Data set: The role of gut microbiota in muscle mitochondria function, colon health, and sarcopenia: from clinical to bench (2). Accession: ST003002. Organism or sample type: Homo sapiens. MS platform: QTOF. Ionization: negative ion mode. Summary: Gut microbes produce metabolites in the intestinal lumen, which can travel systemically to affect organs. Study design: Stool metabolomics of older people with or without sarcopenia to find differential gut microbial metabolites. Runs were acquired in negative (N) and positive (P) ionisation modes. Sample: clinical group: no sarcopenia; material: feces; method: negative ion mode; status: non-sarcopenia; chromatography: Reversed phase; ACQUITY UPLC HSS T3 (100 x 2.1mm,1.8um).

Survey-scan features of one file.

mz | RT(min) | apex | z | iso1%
151.040 | 2.79 | 3.5e2 | - | -
185.082 | 2.79 | 3.1e2 | - | -
315.145 | 2.81 | 9.3e2 | - | -
365.133 | 2.81 | 5.9e2 | - | -
378.138 | 2.81 | 5.2e2 | - | -
160.040 | 2.81 | 3.3e2 | - | -
1012.503 | 2.81 | 3.2e2 | - | -
323.077 | 2.81 | 2.7e2 | - | -
343.198 | 2.82 | 5.3e2 | - | -
193.816 | 2.82 | 3.3e2 | - | -
101.061 | 2.83 | 1.1e3 | - | -
165.020 | 2.83 | 6.6e2 | - | -
236.056 | 2.83 | 5.4e2 | - | -
208.062 | 2.83 | 4.5e2 | - | -
316.187 | 2.83 | 4.4e2 | - | -
203.832 | 2.83 | 3.4e2 | - | -
121.029 | 2.83 | 8.9e2 | - | -
166.866 | 2.83 | 3.4e2 | - | -
130.943 | 2.83 | 2.8e2 | - | -
254.176 | 2.84 | 6.1e2 | - | -
224.056 | 2.84 | 5.7e2 | - | -
203.886 | 2.84 | 2.4e2 | - | -
138.056 | 2.85 | 9.3e2 | - | -
245.093 | 2.85 | 6.0e2 | - | -
391.138 | 2.86 | 7.0e2 | - | -
643.128 | 2.86 | 5.7e2 | - | -
240.052 | 2.86 | 3.1e2 | - | -
295.081 | 2.86 | 3.1e2 | - | -
286.176 | 2.87 | 3.8e2 | - | -
214.880 | 2.88 | 4.7e2 | - | -
315.087 | 2.88 | 1.3e3 | 1 | 22
135.046 | 2.88 | 9.2e2 | - | -
424.087 | 2.88 | 5.2e2 | - | -
184.883 | 2.88 | 3.5e2 | - | -
397.067 | 2.88 | 3.4e2 | - | -
529.098 | 2.88 | 3.1e2 | - | -
345.147 | 2.89 | 5.7e2 | - | -
671.335 | 2.89 | 4.7e2 | - | -
271.095 | 2.89 | 4.5e2 | - | -
459.059 | 2.89 | 4.2e2 | - | -
